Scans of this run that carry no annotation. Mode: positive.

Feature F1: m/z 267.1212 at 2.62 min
Medium [4-15%] | 109.0648
Strong [15-50%] | 209.0794, 182.1332
Very strong [50-100%] | 267.1208, 197.0808

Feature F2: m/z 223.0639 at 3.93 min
Strong [15-50%] | 165.1274, 209.0119, 95.0854, 84.9597, 217.1368, 175.0475, 66.0860
Very strong [50-100%] | 223.0633

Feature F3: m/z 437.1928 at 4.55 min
Medium [4-15%] | 243.9936, 208.2204, 201.0449
Strong [15-50%] | 313.6707
Very strong [50-100%] | 437.1940

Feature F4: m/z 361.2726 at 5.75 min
Medium [4-15%] | 81.0701, 95.0856, 171.0397, 153.1243, 98.0860, 118.0391, 244.2621, 56.9090, 112.0794, 51.9924
Very strong [50-100%] | 361.2720

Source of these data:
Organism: Homo sapiens
MS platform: Q Exactive
Clinical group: osteoarthritis
Material: plasma
Data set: 05122022 Osteoarthritis plasma
Keywords: plasma, arthritis
